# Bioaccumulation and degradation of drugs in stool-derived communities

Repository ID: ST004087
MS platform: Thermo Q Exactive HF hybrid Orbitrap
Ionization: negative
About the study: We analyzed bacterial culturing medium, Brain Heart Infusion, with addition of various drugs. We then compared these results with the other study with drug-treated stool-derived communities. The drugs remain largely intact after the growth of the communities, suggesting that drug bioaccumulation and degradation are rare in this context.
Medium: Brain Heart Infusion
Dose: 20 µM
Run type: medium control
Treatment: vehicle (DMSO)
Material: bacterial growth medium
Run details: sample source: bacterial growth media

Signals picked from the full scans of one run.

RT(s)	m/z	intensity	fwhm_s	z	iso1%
105	453.072	2.1e5	4	-	-
105	433.135	2.1e5	2	-	-
105	310.997	1.9e5	5	-	-
105	116.542	1.9e5	3	-	-
105	617.229	1.9e5	6	-	-
105	299.016	1.7e5	11	-	-
105	465.072	1.5e5	2	-	-
105	313.013	1.4e5	6	-	-
105	212.069	1.3e5	3	-	-
105	293.114	1.3e5	3	-	-
106	281.088	1.3e6	6	-	-
106	148.043	7.7e5	5	-	-
106	362.092	4.0e5	5	-	-
106	540.176	4.0e5	3	-	-
106	408.116	3.5e5	4	-	-
106	305.043	2.4e5	4	-	-
106	475.159	2.2e5	3	-	-
106	146.045	2.1e5	30	-	-
106	202.018	2.0e5	3	-	-
106	247.039	1.9e5	4	-	-
106	349.076	1.8e5	7	-	-
106	349.013	1.6e5	5	-	-
106	254.045	1.5e5	3	-	-
106	187.018	1.4e5	6	-	-
106	404.088	1.3e5	3	-	-
106	119.542	1.3e5	2	-	-
106	128.035	1.2e6	46	-	-
106	291.099	8.1e5	3	-	-
106	321.109	7.6e5	2	1	20
106	358.145	3.7e5	6	-	-
106	273.146	3.4e5	8	-	-
106	526.227	3.2e5	3	-	-
106	373.123	2.5e5	4	-	-
106	252.088	2.1e5	10	-	-
106	190.072	2.0e5	3	-	-
106	263.104	2.0e5	5	-	-
106	310.551	1.8e5	3	-	-
106	413.025	1.7e5	7	-	-
106	313.651	1.6e5	4	-	-
106	181.061	1.6e5	4	-	-
106	425.143	1.5e5	5	-	-
106	290.034	1.4e5	4	-	-
106	341.085	1.4e5	3	-	-
106	595.285	1.3e5	3	-	-
106	167.001	1.3e5	5	-	-
106	174.022	1.7e5	11	-	-
106	132.029	1.4e5	10	-	-
107	514.252	1.3e5	2	-	-
107	328.188	8.5e5	7	1	15
107	290.115	6.7e5	3	1	15
107	336.120	2.1e5	3	-	-
107	428.143	1.5e5	5	-	-
107	453.211	1.3e5	3	-	-
107	339.065	1.2e5	3	-	-
108	348.178	5.6e5	3	1	15
108	356.122	4.7e5	7	-	-
108	75.008	1.0e6	2	-	-
108	162.042	4.0e5	3	-	-
108	147.066	3.0e5	9	-	-
108	360.178	2.5e5	4	-	-
108	362.194	1.8e5	3	-	-
108	333.094	1.4e5	3	-	-
109	250.057	2.9e5	3	-	-
109	114.019	1.9e5	4	-	-
109	165.078	5.6e5	3	-	-
109	204.051	2.0e5	3	-	-
109	211.083	1.6e5	3	-	-
109	262.091	1.3e5	3	-	-
109	342.106	1.4e6	4	1	11
109	186.113	9.4e5	5	1	10
109	294.028	2.5e5	4	-	-
109	309.102	2.3e5	3	-	-
109	184.074	2.2e5	4	-	-
109	350.143	1.8e5	3	-	-
109	133.079	1.7e5	2	-	-
109	338.110	1.6e5	3	-	-
109	282.156	1.4e5	3	-	-
110	146.938	1.1e6	43	-	-
110	241.083	4.7e5	7	1	15
110	224.114	4.0e5	3	-	-
110	102.948	2.1e5	10	-	-
110	330.079	1.2e5	3	-	-
110	143.046	1.0e6	4	1	6
110	245.078	5.4e5	3	-	-
110	319.078	3.8e5	4	1	15
110	212.104	1.3e5	4	-	-
110	188.933	1.3e5	10	-	-
111	197.056	1.6e5	5	-	-
111	169.061	1.5e5	4	-	-
111	425.241	1.0e6	9	1	25
111	745.358	8.1e5	4	1	42
111	184.061	7.6e5	3	1	10
111	313.114	3.0e5	4	-	-
111	298.055	1.7e5	3	-	-
111	216.088	1.5e5	9	-	-
111	485.262	1.4e5	7	-	-
111	173.104	1.3e5	9	-	-
112	215.049	3.4e5	3	-	-
112	261.088	2.6e5	3	-	-
112	174.933	1.9e5	5	-	-
112	255.072	4.9e5	4	-	-
112	99.044	4.2e5	4	-	-
112	245.114	2.7e5	4	-	-
112	154.062	1.9e5	3	-	-
112	323.098	1.6e5	3	-	-
112	187.042	1.5e5	3	-	-
112	508.278	1.4e5	3	-	-
112	270.146	1.3e5	6	-	-
112	101.024	8.3e5	12	-	-
112	275.039	4.7e5	4	-	-
112	200.056	2.8e5	5	-	-
112	209.104	1.8e5	3	-	-
112	132.867	1.4e5	4	-	-
112	263.058	1.3e5	9	-	-
112	101.004	1.3e5	4	-	-
112	327.168	1.2e5	6	-	-
112	191.997	1.2e5	3	-	-
113	600.250	1.4e6	9	-	-
113	229.119	4.4e5	9	1	14
113	191.002	1.0e6	4	1	7
113	455.167	1.7e5	5	-	-
113	437.157	1.4e5	3	-	-
113	421.034	1.2e5	2	-	-
114	164.057	7.1e5	3	-	-
114	551.215	4.2e5	3	1	29
114	348.133	3.8e5	4	1	19
114	375.152	3.6e5	3	-	-
114	338.100	1.8e5	3	-	-
114	376.224	1.6e5	5	-	-
114	311.081	1.3e5	3	-	-
114	366.131	1.3e5	2	-	-
114	326.092	1.2e5	2	-	-
114	356.256	1.3e6	3	1	17
114	336.120	1.1e6	3	1	16
114	231.044	8.6e5	10	-	-
114	124.062	7.5e5	3	-	-
114	389.157	7.2e5	5	1	18
114	426.150	5.5e5	3	1	22
114	389.097	5.3e5	3	1	22
114	209.049	3.6e5	3	-	-
114	519.210	2.6e5	3	-	-
114	470.249	1.3e5	3	-	-
114	566.226	1.3e5	2	-	-
115	588.269	5.4e5	4	1	34
115	518.226	4.9e5	3	1	24
115	135.970	1.9e5	8	-	-
115	514.198	1.7e5	2	-	-
115	303.120	1.6e5	6	-	-
115	419.113	1.2e5	3	-	-
115	361.162	6.5e5	5	-	-
115	427.137	6.3e5	2	-	-
115	601.254	4.5e5	8	-	-
115	175.024	4.2e5	11	-	-
115	271.145	4.1e5	3	-	-
115	441.199	4.0e5	3	1	20
115	584.367	2.0e5	3	-	-
115	265.065	1.9e5	6	-	-
115	281.025	1.5e5	8	-	-
115	370.198	1.4e5	4	-	-
115	349.013	1.4e5	14	-	-
115	386.172	1.3e5	3	-	-
115	201.034	1.4e6	4	1	8
115	296.957	3.3e5	3	-	-
115	108.019	3.3e5	3	-	-
115	566.283	3.1e5	3	-	-
115	303.060	3.1e5	2	-	-
115	325.081	2.5e5	4	-	-
115	285.084	2.4e5	3	-	-
115	505.267	1.9e5	3	-	-
115	228.069	1.8e5	6	-	-
115	214.022	1.7e5	3	-	-
115	552.199	1.6e5	3	-	-
115	226.144	1.6e5	4	-	-
115	352.152	1.3e5	5	-	-
115	271.111	1.2e5	5	-	-
116	265.019	1.2e6	3	-	-
116	152.023	7.9e5	3	-	-
116	429.145	6.6e5	3	1	14
116	353.068	4.6e5	2	-	-
116	132.056	3.3e5	3	-	-
116	327.029	3.3e5	5	-	-
116	425.204	3.3e5	4	1	25
116	385.148	2.5e5	3	-	-
116	479.062	2.1e5	2	-	-
116	167.001	2.0e5	15	-	-
116	113.806	1.7e5	4	-	-
116	311.065	1.6e5	5	-	-
116	590.226	1.5e5	3	-	-
116	401.119	1.5e5	2	-	-
116	323.106	1.3e5	5	-	-
116	430.183	1.2e5	5	-	-
116	228.101	6.3e5	4	-	-
116	157.036	6.1e5	3	-	-
116	466.148	5.1e5	2	1	15
116	404.183	2.7e5	2	-	-
116	113.803	2.3e5	3	-	-
116	194.012	2.2e5	3	-	-
116	363.168	2.1e5	3	-	-
116	477.197	2.1e5	4	-	-
116	204.070	1.7e5	3	-	-
116	267.010	1.7e5	6	-	-
116	498.290	1.6e5	2	-	-
116	473.278	1.5e5	5	-	-
117	152.986	1.1e6	4	-	-
117	263.081	1.1e6	5	1	16
117	172.097	5.8e5	3	-	-
117	472.194	5.2e5	4	1	23
117	373.034	3.4e5	7	-	-
117	521.226	1.9e5	3	-	-
117	416.204	1.7e5	4	-	-
117	180.033	1.4e5	3	-	-
117	555.141	1.4e5	3	-	-
117	351.093	1.3e5	6	-	-
117	362.165	1.3e5	5	-	-
117	192.023	1.2e5	6	-	-
117	429.199	3.8e5	4	-	-
117	629.238	3.7e5	3	1	36
117	211.028	3.4e5	19	-	-
117	386.157	2.5e5	6	-	-
117	185.056	2.4e5	7	-	-
117	572.273	2.1e5	3	-	-
117	248.080	1.4e5	5	-	-
117	226.083	1.4e5	2	-	-
117	350.091	1.3e5	2	-	-
118	188.092	6.7e5	8	-	-
118	200.092	6.0e5	8	-	-
118	293.115	4.6e5	3	1	18
118	154.980	4.1e5	4	-	-
118	315.081	2.8e5	3	-	-
118	295.091	2.3e5	6	-	-
118	390.240	2.0e5	3	-	-
118	494.178	2.0e5	3	-	-
118	426.236	1.5e5	2	-	-
118	363.029	1.3e5	7	-	-
118	331.023	1.3e5	8	-	-
118	148.051	1.2e5	2	-	-
118	201.088	1.2e6	5	1	10
118	174.040	3.9e5	13	-	-
118	131.034	2.6e5	8	-	-
118	252.948	2.5e5	3	-	-
118	323.092	2.3e5	3	-	-
118	173.071	2.1e5	2	-	-
118	602.322	1.8e5	3	-	-
118	257.089	1.5e5	2	-	-
118	237.161	1.3e5	2	-	-
119	570.352	3.5e5	3	1	27
119	290.071	3.4e5	3	-	-
119	311.140	3.2e5	3	-	-
119	181.098	1.8e5	3	-	-
119	381.152	1.5e5	3	-	-
119	255.072	1.1e6	4	1	10
119	182.068	1.8e5	3	-	-
119	181.017	1.5e5	4	-	-
119	271.130	1.5e5	7	-	-
119	68.995	9.9e5	24	-	-
119	225.062	9.3e5	7	1	9
119	61.987	6.5e5	7	-	-
119	313.114	6.3e5	5	-	-
119	477.247	4.5e5	2	-	-
119	213.034	3.3e5	5	-	-
119	283.120	3.2e5	2	-	-
119	275.059	1.6e5	6	-	-
119	123.056	1.5e5	3	-	-
119	163.061	1.2e5	5	-	-
120	158.045	1.1e6	4	1	8
120	338.110	7.2e5	3	1	14
120	285.113	3.9e5	3	-	-
120	363.129	3.4e5	2	-	-
120	219.077	3.3e5	5	-	-
120	71.013	3.0e5	7	-	-
120	325.152	2.6e5	3	-	-
120	114.055	2.6e5	5	-	-
120	439.293	2.5e5	4	-	-
120	198.077	2.4e5	3	-	-
120	250.133	2.4e5	2	-	-
120	275.071	2.2e5	4	-	-
120	296.100	2.0e5	3	-	-
120	62.283	1.6e5	3	-	-
120	62.285	1.6e5	3	-	-
120	169.098	1.5e5	2	-	-
120	187.018	1.5e5	3	-	-
120	405.236	1.5e5	4	-	-
120	98.035	1.5e5	2	-	-
120	349.060	1.5e5	2	-	-
120	312.132	1.3e5	2	-	-
120	287.110	1.3e5	2	-	-
120	94.980	9.8e5	3	-	-
120	184.072	7.0e5	4	1	10
120	202.072	4.8e5	21	-	-
120	113.024	4.2e5	7	-	-
120	368.194	3.8e5	3	-	-
120	414.200	3.6e5	3	-	-
120	456.234	3.4e5	3	1	30
120	378.217	2.8e5	4	1	23
120	113.007	2.5e5	20	-	-
120	522.304	2.4e5	3	-	-
120	275.045	2.2e5	3	-	-
120	404.171	2.0e5	3	-	-
120	431.192	1.7e5	4	-	-
120	393.098	1.6e5	4	-	-
120	399.225	1.5e5	3	-	-
120	149.045	1.5e5	8	-	-
120	271.145	1.2e5	3	-	-
120	189.040	1.2e5	4	-	-
121	241.083	8.7e5	4	1	11
121	242.052	4.6e5	7	-	-
121	298.130	4.0e5	3	1	14
121	388.209	2.4e5	3	-	-
121	530.239	2.3e5	3	-	-
121	143.034	2.2e5	7	-	-
121	493.315	2.2e5	3	-	-
121	590.251	1.6e5	2	-	-
121	557.258	1.5e5	3	-	-
121	367.105	5.7e5	3	1	12
121	625.303	5.5e5	2	1	28
121	411.108	2.1e5	3	-	-
121	198.088	1.9e5	3	-	-
121	248.024	1.9e5	6	-	-
121	157.014	1.8e5	9	-	-
121	366.109	1.5e5	5	-	-
121	427.293	1.3e5	3	-	-
121	306.157	8.2e5	3	1	16
121	372.157	3.7e5	4	1	23
121	471.283	3.5e5	3	1	22
121	112.963	2.5e5	14	-	-
121	468.247	1.5e5	5	-	-
121	258.052	1.4e5	3	-	-
121	369.038	1.2e5	4	-	-
122	340.224	1.3e6	9	1	21
122	60.793	4.0e5	3	-	-
122	343.096	4.0e5	3	-	-
122	60.792	3.6e5	3	-	-
122	244.169	3.2e5	3	-	-
122	397.209	2.6e5	3	-	-
122	299.034	2.4e5	3	-	-
122	199.181	2.4e5	2	-	-
122	311.159	2.1e5	3	-	-
122	195.114	1.9e5	3	-	-
122	406.235	1.9e5	3	-	-
122	78.780	1.4e5	6	-	-
122	78.781	1.3e5	6	-	-
122	214.083	1.4e6	3	-	-
122	279.148	4.6e5	3	-	-
122	458.263	3.2e5	2	-	-
122	124.040	3.0e5	24	-	-
122	690.384	2.5e5	2	1	34
122	306.167	2.4e5	2	-	-
122	450.236	1.6e5	4	-	-
122	418.256	1.2e5	3	-	-
122	281.145	1.2e5	3	-	-
123	316.167	7.0e5	2	-	-
123	376.225	5.7e5	3	1	37
123	346.141	4.3e5	3	1	20
123	582.315	3.0e5	3	1	46
123	354.141	2.4e5	4	-	-
123	538.361	1.5e5	2	-	-
123	443.204	1.3e5	3	-	-
123	289.104	1.3e5	3	-	-
123	887.469	8.1e5	4	1	47
123	399.262	2.1e5	3	-	-
123	489.273	1.4e5	6	-	-
124	283.120	1.4e6	2	1	17
124	247.039	3.8e5	3	-	-
124	329.126	3.3e5	2	-	-
124	390.168	2.5e5	3	-	-
124	212.093	2.1e5	4	-	-
124	496.315	1.9e5	3	-	-
124	230.103	1.2e6	4	1	12
124	192.077	6.3e5	3	1	15
124	266.115	4.8e5	3	1	14
124	235.120	4.7e5	2	-	-
124	226.862	1.1e6	3	-	-
124	231.932	9.5e5	22	-	-
124	144.909	7.3e5	3	-	-
124	216.930	2.9e5	6	-	-
124	246.848	2.4e5	3	-	-
124	344.097	2.1e5	3	-	-
124	225.865	2.0e5	3	-	-
124	143.901	1.4e5	2	-	-
124	79.956	1.3e5	3	-	-
125	306.157	4.4e5	2	-	-
125	80.964	2.5e5	3	-	-
125	523.124	2.2e5	3	-	-
125	352.163	2.1e5	2	-	-
125	268.032	2.0e5	5	-	-
125	132.867	1.4e5	4	-	-
125	434.158	1.3e5	4	-	-
125	467.080	1.0e6	2	1	17
125	267.092	9.2e5	2	1	13
125	634.326	7.3e5	3	1	45
125	322.072	7.2e5	3	1	13
125	165.076	6.5e5	3	-	-
125	412.209	5.4e5	3	-	-
125	240.099	3.8e5	3	-	-
125	211.082	3.2e5	3	-	-
125	421.137	2.9e5	2	1	18
125	575.204	2.7e5	4	1	23
125	358.083	2.2e5	2	-	-
125	487.187	2.1e5	3	-	-
125	439.140	1.8e5	4	-	-
